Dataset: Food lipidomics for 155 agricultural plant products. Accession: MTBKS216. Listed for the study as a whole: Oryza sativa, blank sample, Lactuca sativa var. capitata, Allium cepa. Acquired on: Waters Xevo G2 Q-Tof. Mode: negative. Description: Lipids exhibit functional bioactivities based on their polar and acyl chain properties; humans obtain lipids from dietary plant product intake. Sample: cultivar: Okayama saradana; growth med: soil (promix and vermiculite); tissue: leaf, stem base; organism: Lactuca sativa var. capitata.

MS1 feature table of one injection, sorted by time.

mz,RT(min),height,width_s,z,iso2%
671.467,2.13,3.0e2,5,-,-
672.453,2.13,2.8e2,2,-,-
841.473,2.13,2.1e2,2,-,-
663.422,2.13,2.0e2,2,-,-
195.813,2.13,3.9e2,6,-,-
285.208,2.13,2.7e2,1,-,-
194.909,2.13,1.7e2,2,-,-
160.845,2.14,1.6e2,2,-,-
257.825,2.14,1.5e2,2,-,-
656.397,2.14,5.1e2,5,-,-
113.000,2.14,2.7e2,1,-,-
1059.659,2.16,2.1e2,3,-,-
148.051,2.16,1.9e2,3,-,-
662.337,2.17,5.6e2,3,-,-
600.346,2.17,4.8e2,3,1,-
654.135,2.17,3.4e2,4,-,-
656.130,2.17,2.9e2,4,-,-
696.466,2.17,2.0e2,3,-,-
669.440,2.18,2.1e2,3,-,-
551.354,2.19,3.1e2,2,-,-
869.484,2.19,2.0e2,3,-,-
612.371,2.20,4.2e2,2,-,-
709.418,2.20,2.2e2,3,-,-
199.804,2.20,4.2e2,9,-,-
1175.741,2.20,1.8e2,3,-,-
693.452,2.21,3.5e2,1,-,-
324.712,2.21,1.5e2,6,-,-
401.089,2.21,5.8e2,2,-,-
612.382,2.21,4.5e2,1,-,-
678.355,2.22,3.4e2,5,-,-
197.809,2.22,6.1e2,12,-,-
495.300,2.23,4.2e2,2,-,-
320.717,2.23,2.4e2,2,-,-
748.483,2.23,2.4e2,2,-,-
223.838,2.23,2.1e2,2,-,-
158.976,2.25,4.0e2,4,-,-
631.402,2.25,2.6e2,3,-,-
255.826,2.25,3.6e2,3,-,-
271.192,2.25,1.9e2,2,-,-
695.468,2.26,4.1e2,5,-,-
696.460,2.26,3.0e2,5,-,-
137.012,2.27,1.6e2,2,-,-
522.072,2.28,2.9e2,4,-,-
367.211,2.28,2.1e2,4,-,-
399.143,2.29,3.7e2,3,-,-
400.154,2.29,3.6e2,3,-,-
428.151,2.29,2.8e2,3,-,-
182.832,2.29,2.1e2,3,-,-
136.055,2.29,1.6e2,5,-,-
425.093,2.31,3.2e2,4,-,-
395.256,2.31,2.2e2,2,-,-
164.837,2.31,1.5e2,7,-,-
367.205,2.31,1.5e2,6,-,-
195.812,2.33,6.7e2,3,-,-
677.437,2.33,1.7e2,4,-,-
792.453,2.34,2.4e2,3,-,-
223.843,2.34,1.5e2,4,-,-
743.413,2.35,3.5e2,2,-,-
1013.560,2.35,2.3e2,4,-,-
162.839,2.35,2.0e2,6,-,-
696.467,2.35,2.1e2,1,-,-
137.008,2.35,1.5e2,4,-,-
610.377,2.36,3.4e2,4,-,-
677.422,2.36,2.1e2,4,-,-
261.897,2.36,1.8e2,2,-,-
134.036,2.36,1.5e2,5,-,-
688.415,2.37,4.3e2,2,-,-
210.950,2.37,1.6e2,3,-,-
221.843,2.37,6.8e2,3,-,-
148.051,2.37,1.7e2,3,-,-
770.451,2.37,4.9e2,1,-,-
221.847,2.38,6.5e2,2,-,-
144.880,2.38,2.4e2,5,-,-
765.449,2.38,3.9e2,3,1,-
871.496,2.38,3.6e2,2,-,-
695.471,2.38,3.3e2,2,-,-
629.377,2.38,2.0e2,2,-,-
637.388,2.39,2.0e2,2,-,-
124.050,2.39,2.4e2,2,-,-
142.882,2.39,1.9e2,2,-,-
696.476,2.40,2.5e2,2,-,-
100.935,2.40,6.3e2,4,-,-
755.426,2.40,1.6e2,1,-,-
610.383,2.41,3.2e2,2,-,-
160.845,2.41,2.5e2,4,-,-
261.892,2.41,2.4e2,2,-,-
662.402,2.42,4.2e2,2,-,-
869.476,2.42,2.6e2,5,-,-
223.839,2.42,1.6e2,2,-,-
637.375,2.43,4.6e2,2,-,-
142.884,2.43,1.8e2,2,-,-
182.841,2.43,1.7e2,3,-,-
851.483,2.43,4.0e2,1,-,-
565.350,2.43,2.5e2,3,-,-
607.399,2.44,2.3e2,1,-,-
148.051,2.44,1.5e2,3,-,-
853.474,2.45,4.2e2,3,1,-
693.456,2.45,3.1e2,2,-,-
123.058,2.45,1.7e2,2,-,-
197.813,2.45,4.6e2,2,-,-
